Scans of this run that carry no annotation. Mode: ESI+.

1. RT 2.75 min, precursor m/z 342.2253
{"masses": [229.1304, 70.0108, 86.0461, 110.0277, 183.1188, 230.1328, 84.0307, 104.9894, 120.0382, 98.0135],
 "heights": [100.0, 21.3, 17.5, 10.5, 9.4, 9.0, 7.7, 6.2, 4.0, 3.5]}

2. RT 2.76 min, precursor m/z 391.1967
{"masses": [112.0321, 232.0943, 355.1738, 271.1444, 214.0810, 229.1297, 70.0109, 84.0305, 244.1080, 196.0675],
 "heights": [100.0, 52.5, 45.3, 41.3, 25.9, 24.3, 16.2, 15.6, 14.0, 12.7]}

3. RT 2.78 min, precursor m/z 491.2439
{"masses": [263.1186, 213.0971, 70.0110, 201.0963, 264.1219, 120.0398, 102.0089, 166.0544, 129.0621, 229.0960],
 "heights": [100.0, 33.3, 32.1, 17.6, 15.1, 15.0, 10.9, 10.6, 10.2, 10.2]}

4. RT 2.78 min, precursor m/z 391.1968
{"masses": [112.0318, 232.0934, 148.9860, 70.0116, 86.0468, 214.0809, 129.0620, 355.1768, 84.0309, 271.1460],
 "heights": [100.0, 49.7, 32.9, 32.5, 31.2, 30.3, 29.3, 29.0, 28.6, 26.5]}

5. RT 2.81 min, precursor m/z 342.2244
{"masses": [183.1184, 110.0274, 70.0107, 229.1301, 86.0476, 104.9874, 197.1004, 163.0419, 116.0277, 244.1429],
 "heights": [100.0, 77.5, 76.3, 65.0, 53.3, 30.0, 23.9, 22.1, 18.7, 18.2]}

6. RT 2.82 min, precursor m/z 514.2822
{"masses": [229.1300, 86.0474, 187.0418, 159.0415, 155.0458, 230.1341, 129.0639, 110.0289, 70.0111, 171.0421],
 "heights": [100.0, 34.9, 28.8, 28.1, 18.6, 17.2, 16.9, 16.7, 16.4, 16.3]}

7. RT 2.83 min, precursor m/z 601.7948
{"masses": [373.1595, 203.0744, 599.3329, 171.0446, 229.0743, 213.0969, 359.1802, 374.1623, 260.1042, 155.0465],
 "heights": [100.0, 77.3, 65.4, 45.2, 29.4, 23.7, 23.6, 23.1, 21.5, 20.0]}

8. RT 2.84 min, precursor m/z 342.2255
{"masses": [229.1309, 70.0113, 86.0468, 110.0282, 163.0423, 183.1196, 104.9882, 84.0305, 183.0818, 129.0608],
 "heights": [100.0, 49.0, 43.6, 38.5, 27.0, 25.7, 17.7, 14.4, 12.4, 11.7]}

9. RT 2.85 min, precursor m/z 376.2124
{"masses": [120.0391, 86.0463, 116.0275, 292.9682, 233.1411, 70.0105, 129.0619, 167.0481, 244.1437, 121.0424],
 "heights": [100.0, 35.3, 31.2, 17.6, 16.7, 10.0, 10.0, 9.2, 8.9, 6.8]}

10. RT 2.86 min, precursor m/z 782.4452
{"masses": [427.2470, 428.2478, 455.2424, 782.4441, 330.1874, 243.0885, 356.1801, 211.1178, 555.3118, 542.2772],
 "heights": [100.0, 23.3, 13.6, 12.1, 11.7, 10.3, 7.1, 6.1, 5.9, 5.0]}

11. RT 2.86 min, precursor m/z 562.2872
{"masses": [229.1303, 185.0610, 230.1339, 175.0759, 203.0761, 104.0075, 359.1830, 360.1821, 171.0436, 155.0486],
 "heights": [100.0, 26.7, 14.3, 14.2, 11.9, 10.1, 7.7, 7.0, 6.5, 5.5]}

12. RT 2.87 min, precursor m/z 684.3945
{"masses": [230.0893, 243.1110, 356.2054, 215.1142, 455.2789, 244.1128, 357.2055, 329.1664, 231.0936, 213.0616],
 "heights": [100.0, 92.9, 55.6, 18.9, 13.8, 12.3, 12.0, 10.5, 8.9, 7.8]}

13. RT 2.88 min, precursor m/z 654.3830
{"masses": [427.2479, 428.2493, 330.1866, 200.1110, 211.1169, 308.1800, 337.0926, 183.1180, 228.1078, 195.0827],
 "heights": [100.0, 20.8, 17.0, 15.4, 9.0, 9.0, 6.7, 5.9, 5.6, 4.2]}

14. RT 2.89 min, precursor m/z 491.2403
{"masses": [213.0967, 344.1689, 70.0106, 227.0786, 199.0793, 120.0388, 229.0946, 229.1298, 217.1085, 183.1189],
 "heights": [100.0, 47.6, 44.0, 40.3, 36.8, 35.7, 33.1, 26.0, 20.1, 19.9]}

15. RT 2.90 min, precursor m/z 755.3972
{"masses": [229.1302, 440.2433, 212.0763, 441.2458, 230.1339, 184.0780, 316.1351, 527.2419, 755.3976, 343.1836],
 "heights": [100.0, 79.7, 67.4, 18.5, 12.5, 11.5, 11.2, 10.6, 10.2, 8.7]}

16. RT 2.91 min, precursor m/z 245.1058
{"masses": [154.0385, 120.0391, 98.0129, 172.0798, 153.0304, 70.0111, 103.0094, 245.1065, 121.0430, 217.1069],
 "heights": [100.0, 84.8, 22.3, 14.1, 12.8, 10.8, 10.5, 6.8, 6.7, 6.1]}

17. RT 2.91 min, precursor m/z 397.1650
{"masses": [297.0994, 382.1171, 397.1654, 86.0465, 341.1198, 364.1048, 383.1137, 259.0864, 115.0432, 317.0416],
 "heights": [100.0, 71.9, 70.0, 56.9, 47.7, 40.4, 27.8, 24.2, 23.1, 21.3]}

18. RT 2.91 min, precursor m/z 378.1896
{"masses": [229.1301, 212.0763, 86.0469, 70.0110, 184.0778, 167.0486, 309.1288, 157.0264, 120.0374, 175.0392],
 "heights": [100.0, 75.3, 74.4, 58.8, 57.5, 51.6, 40.2, 38.4, 32.4, 27.6]}

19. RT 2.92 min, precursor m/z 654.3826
{"masses": [427.2467, 428.2501, 330.1876, 200.1123, 211.1172, 337.0880, 228.1113, 308.1808, 213.0969, 183.1189],
 "heights": [100.0, 20.9, 19.7, 13.8, 10.4, 8.3, 8.2, 7.8, 7.1, 5.3]}

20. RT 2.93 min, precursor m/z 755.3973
{"masses": [229.1302, 440.2432, 212.0763, 441.2465, 230.1358, 527.2432, 316.1350, 184.0778, 213.0785, 343.1824],
 "heights": [100.0, 75.0, 64.6, 18.8, 13.0, 11.2, 10.2, 10.1, 9.4, 8.3]}

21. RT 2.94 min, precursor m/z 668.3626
{"masses": [229.1303, 212.0761, 440.2423, 184.0774, 230.1344, 441.2445, 343.1845, 201.0941, 326.1532, 195.0482],
 "heights": [100.0, 51.2, 39.9, 11.7, 11.2, 10.6, 9.6, 7.7, 7.4, 6.5]}

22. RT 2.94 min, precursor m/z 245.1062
{"masses": [154.0382, 120.0381, 98.0129, 70.0115, 200.9883, 103.0079, 217.1078, 172.0799, 153.0310, 185.9656],
 "heights": [100.0, 93.2, 21.3, 16.3, 13.1, 11.7, 11.6, 11.2, 9.9, 9.8]}

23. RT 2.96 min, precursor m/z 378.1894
{"masses": [229.1308, 120.0393, 292.9673, 70.0106, 86.0473, 167.0485, 183.1195, 212.0769, 230.1360, 217.1065],
 "heights": [100.0, 28.7, 20.3, 19.0, 18.3, 17.8, 17.5, 15.4, 13.0, 10.9]}

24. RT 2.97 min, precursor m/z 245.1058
{"masses": [154.0379, 120.0383, 98.0147, 172.0787, 185.9672, 155.0438, 103.0072, 156.9935, 186.8991, 153.0279],
 "heights": [100.0, 85.3, 31.6, 28.1, 25.0, 16.2, 14.6, 13.2, 12.5, 12.2]}

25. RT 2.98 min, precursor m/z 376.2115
{"masses": [229.1306, 120.0389, 70.0110, 230.1331, 217.1078, 183.1180, 121.0425, 245.1054, 103.0090],
 "heights": [100.0, 51.4, 21.2, 13.6, 8.6, 6.4, 4.7, 4.6, 3.0]}

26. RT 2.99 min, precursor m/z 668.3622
{"masses": [229.1312, 212.0755, 440.2431, 213.0978, 201.0968, 302.1499, 230.1309, 326.1597, 343.1841, 244.1077],
 "heights": [100.0, 55.9, 32.2, 19.7, 14.8, 11.6, 11.4, 10.7, 9.8, 9.7]}

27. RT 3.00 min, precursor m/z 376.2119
{"masses": [229.1304, 120.0388, 70.0111, 230.1334, 217.1081, 183.1186, 121.0431, 245.1057, 103.0082, 86.0471],
 "heights": [100.0, 55.5, 25.1, 10.9, 8.2, 6.7, 4.6, 3.8, 3.4, 3.0]}

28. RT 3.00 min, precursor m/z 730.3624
{"masses": [244.1429, 730.3624, 340.1180, 217.1069, 226.1315, 488.2832, 245.1459, 147.0761, 70.0110, 245.1053],
 "heights": [100.0, 85.9, 20.8, 19.3, 13.2, 13.2, 12.3, 9.7, 5.8, 5.8]}

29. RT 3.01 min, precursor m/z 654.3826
{"masses": [427.2477, 330.1879, 428.2491, 337.0912, 200.1123, 183.1186, 228.1095, 211.1176, 308.1828, 120.0391],
 "heights": [100.0, 25.0, 24.2, 23.6, 15.2, 11.8, 8.5, 8.2, 7.7, 6.2]}

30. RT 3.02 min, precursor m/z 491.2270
{"masses": [213.0969, 116.0275, 251.1002, 70.0112, 214.1003, 149.0226, 110.0275, 120.0390, 86.0468, 136.0366],
 "heights": [100.0, 28.6, 19.8, 19.2, 18.1, 17.5, 13.9, 13.4, 12.5, 8.9]}

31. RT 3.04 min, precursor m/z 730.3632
{"masses": [244.1425, 730.3623, 340.1176, 217.1069, 226.1289, 488.2793, 147.0753, 245.1453, 70.0110, 459.2025],
 "heights": [100.0, 89.5, 19.9, 19.5, 13.4, 13.3, 11.8, 10.6, 8.6, 6.8]}

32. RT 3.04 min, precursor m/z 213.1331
{"masses": [132.9185, 150.9322, 142.9158, 149.9232, 72.8841, 90.8987, 104.9868, 148.9376, 110.0257, 140.1046],
 "heights": [100.0, 97.7, 27.0, 22.5, 21.0, 20.1, 16.2, 13.2, 12.0, 11.8]}

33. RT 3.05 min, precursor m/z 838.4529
{"masses": [594.3222, 838.4553, 365.2071, 337.2079, 595.3250, 230.0891, 609.3463, 183.1181, 596.3271, 244.1066],
 "heights": [100.0, 86.6, 60.1, 52.9, 36.9, 31.6, 17.4, 16.9, 14.8, 13.5]}

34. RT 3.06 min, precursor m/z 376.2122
{"masses": [229.1304, 120.0390, 70.0108, 230.1335, 217.1081, 183.1182, 103.0090, 121.0421, 245.1087],
 "heights": [100.0, 61.7, 25.0, 11.9, 7.5, 6.6, 4.5, 3.3, 3.0]}

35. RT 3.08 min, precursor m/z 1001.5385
{"masses": [581.3643, 1001.5386, 730.3809, 787.4023, 421.1631, 617.2911, 731.3831, 292.1112, 582.3676, 310.1978],
 "heights": [100.0, 97.6, 64.0, 57.2, 49.2, 46.8, 33.3, 29.8, 27.1, 23.3]}

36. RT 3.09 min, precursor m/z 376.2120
{"masses": [229.1305, 120.0387, 70.0107, 230.1341, 149.0237, 86.0456, 217.1080, 173.0979, 121.0436, 183.1196],
 "heights": [100.0, 60.7, 29.6, 12.4, 7.7, 7.3, 6.8, 6.4, 5.9, 5.4]}

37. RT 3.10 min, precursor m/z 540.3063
{"masses": [427.2469, 340.1474, 173.0966, 453.2393, 226.0952, 454.2354, 183.1175, 428.2499, 215.1145, 330.1899],
 "heights": [100.0, 60.1, 57.8, 48.2, 34.6, 28.2, 25.4, 23.7, 23.3, 22.5]}

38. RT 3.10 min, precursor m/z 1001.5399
{"masses": [581.3654, 1001.5369, 730.3823, 421.1651, 617.2927, 787.4029, 582.3666, 731.3866, 292.1095, 272.1438],
 "heights": [100.0, 88.9, 64.5, 56.8, 56.2, 51.8, 36.5, 28.6, 25.1, 21.0]}

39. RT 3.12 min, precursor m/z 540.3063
{"masses": [427.2467, 340.1476, 173.0958, 453.2393, 226.0932, 215.1131, 428.2513, 86.0468, 330.1872, 183.1176],
 "heights": [100.0, 55.8, 55.1, 51.7, 37.1, 25.1, 24.8, 23.5, 22.9, 21.2]}

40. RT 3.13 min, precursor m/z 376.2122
{"masses": [229.1304, 120.0392, 70.0110, 149.0217, 292.9687, 274.9520, 216.9220, 256.9469, 245.0509, 217.1075],
 "heights": [100.0, 72.4, 40.9, 35.0, 22.5, 16.9, 9.8, 9.8, 8.0, 7.4]}

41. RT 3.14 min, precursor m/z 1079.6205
{"masses": [427.2470, 428.2501, 653.3608, 1079.6207, 453.2391, 654.3642, 340.1484, 635.3575, 636.3508, 429.2557],
 "heights": [100.0, 22.1, 19.7, 15.9, 14.2, 7.3, 6.5, 5.9, 5.8, 4.6]}

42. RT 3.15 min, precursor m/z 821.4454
{"masses": [437.1956, 215.1135, 409.1989, 169.1007, 338.1204, 550.2842, 272.1409, 385.2327, 607.3069, 438.1969],
 "heights": [100.0, 94.4, 45.4, 45.1, 40.9, 39.5, 39.0, 31.8, 26.6, 24.9]}

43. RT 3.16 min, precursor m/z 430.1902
{"masses": [380.6529, 430.1895, 381.1537, 310.1446, 316.1274, 287.1410, 72.0278, 330.1267, 70.0112, 270.1149],
 "heights": [100.0, 67.1, 42.6, 40.1, 21.5, 11.9, 11.5, 10.8, 10.1, 9.5]}

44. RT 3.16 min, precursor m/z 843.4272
{"masses": [843.4279, 744.3572, 603.3502, 215.1100, 745.3564, 437.1940, 604.3386, 428.2037, 841.4558, 356.1958],
 "heights": [100.0, 6.3, 3.1, 2.9, 2.0, 2.0, 1.5, 1.5, 1.5, 1.4]}

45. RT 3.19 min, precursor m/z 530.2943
{"masses": [229.1305, 155.0464, 127.0463, 230.1342, 70.0111, 120.0384, 284.1195, 302.1337, 156.0481, 183.1194],
 "heights": [100.0, 54.3, 39.7, 15.3, 10.8, 8.0, 8.0, 6.8, 5.7, 4.8]}

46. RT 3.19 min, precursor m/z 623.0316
{"masses": [623.0316, 540.0039, 477.9825, 558.0158, 475.9863, 393.9594, 455.9797, 413.9658, 415.9651, 541.0056],
 "heights": [100.0, 71.1, 28.4, 24.2, 13.9, 11.6, 10.4, 9.5, 9.4, 8.5]}

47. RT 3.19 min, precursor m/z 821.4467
{"masses": [437.1957, 215.1126, 409.1995, 272.1397, 607.3132, 338.1217, 169.1001, 550.2844, 385.2327, 438.2017],
 "heights": [100.0, 77.0, 52.3, 48.5, 35.6, 33.6, 33.5, 26.5, 25.0, 24.1]}

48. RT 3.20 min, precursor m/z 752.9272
{"masses": [215.1120, 653.3639, 638.3519, 453.2380, 340.1472, 216.1170, 316.1732, 654.3708, 226.0939, 635.3503],
 "heights": [100.0, 53.1, 38.1, 27.3, 24.1, 22.0, 20.7, 17.6, 17.2, 16.0]}

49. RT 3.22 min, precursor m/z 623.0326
{"masses": [623.0309, 540.0027, 477.9844, 558.0142, 475.9873, 393.9602, 455.9815, 415.9622, 413.9685, 541.0048],
 "heights": [100.0, 84.9, 32.9, 29.4, 19.0, 16.0, 15.0, 13.0, 11.7, 10.1]}

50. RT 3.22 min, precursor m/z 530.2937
{"masses": [229.1305, 155.0473, 127.0460, 230.1339, 120.0404, 70.0109, 302.1309, 284.1211, 156.0493, 274.1358],
 "heights": [100.0, 58.9, 29.5, 11.8, 11.4, 9.9, 8.1, 6.7, 4.9, 4.0]}

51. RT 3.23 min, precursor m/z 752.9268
{"masses": [215.1123, 653.3625, 340.1493, 226.0954, 638.3527, 316.1707, 453.2350, 425.2394, 428.2006, 341.1644],
 "heights": [100.0, 40.3, 31.6, 25.0, 23.9, 15.1, 14.5, 14.4, 14.2, 12.9]}

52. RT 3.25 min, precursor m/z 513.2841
{"masses": [245.0912, 171.1166, 455.2585, 342.1681, 472.2863, 427.2636, 246.0956, 120.0392, 217.1077, 358.2012],
 "heights": [100.0, 31.0, 26.7, 26.5, 16.2, 12.0, 10.9, 9.5, 9.5, 8.8]}

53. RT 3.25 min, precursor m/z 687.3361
{"masses": [229.1301, 440.2429, 217.0552, 212.0753, 230.1334, 534.2155, 288.1016, 309.1290, 441.2464, 167.0478],
 "heights": [100.0, 24.5, 22.0, 17.9, 15.6, 14.7, 12.0, 7.3, 6.9, 6.4]}

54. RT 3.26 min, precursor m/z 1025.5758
{"masses": [827.4354, 828.4393, 781.4660, 1025.5760, 583.3220, 782.4703, 829.4406, 455.2584, 342.1667, 584.3249],
 "heights": [100.0, 45.3, 39.1, 38.7, 33.0, 19.2, 14.7, 10.5, 9.9, 9.5]}

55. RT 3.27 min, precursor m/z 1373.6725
{"masses": [934.4262, 440.2411, 1373.6725, 229.1301, 935.4290, 441.2462, 821.3376, 534.2108, 212.0758, 916.4133],
 "heights": [100.0, 83.9, 57.6, 38.7, 37.0, 22.6, 21.9, 21.5, 19.2, 19.0]}

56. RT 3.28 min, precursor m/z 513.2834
{"masses": [245.0918, 455.2585, 342.1672, 171.1160, 427.2628, 246.0938, 217.1087, 120.0386, 70.0106, 472.2841],
 "heights": [100.0, 32.7, 30.7, 27.3, 13.8, 11.5, 11.4, 11.4, 11.3, 10.9]}

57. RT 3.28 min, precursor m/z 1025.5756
{"masses": [827.4341, 828.4379, 1025.5739, 781.4650, 583.3209, 782.4671, 455.2572, 584.3248, 829.4389, 653.4042],
 "heights": [100.0, 50.2, 41.3, 36.3, 33.6, 15.8, 14.6, 13.2, 10.6, 9.6]}

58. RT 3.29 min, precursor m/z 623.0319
{"masses": [623.0320, 540.0022, 477.9839, 558.0142, 475.9875, 393.9612, 455.9816, 413.9677, 415.9644, 541.0068],
 "heights": [100.0, 78.7, 28.0, 26.3, 17.7, 14.6, 13.9, 11.1, 10.1, 9.9]}

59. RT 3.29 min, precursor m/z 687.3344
{"masses": [229.1311, 440.2419, 217.0566, 230.1313, 534.2192, 685.3640, 212.0747, 288.1000, 213.0970, 647.3065],
 "heights": [100.0, 22.7, 16.9, 16.2, 15.3, 12.3, 10.0, 10.0, 9.2, 8.8]}

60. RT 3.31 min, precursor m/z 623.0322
{"masses": [623.0325, 540.0020, 477.9831, 558.0156, 475.9879, 455.9813, 393.9600, 413.9662, 415.9630, 541.0070],
 "heights": [100.0, 78.1, 29.9, 26.9, 18.5, 14.6, 13.1, 11.2, 10.8, 10.0]}

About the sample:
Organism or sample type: Bacteroides vulgatus
Acquired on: impact HD
Preparation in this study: Cultures in diluted BHI, anaerobic, 48 h; extracted with 50% methanol-water; UltiMate 3000 UPLC, Kinetex C18 column (50x2.1 mm, 1.7 um), Maxis Impact Q-TOF, ESI positive mode.
Strain: ATCC 8482
Time: 48 h
Treatment: no supplement (control)
Setting: anaerobic
Extract: 50% methanol-water
Medium: diluted BHI
Data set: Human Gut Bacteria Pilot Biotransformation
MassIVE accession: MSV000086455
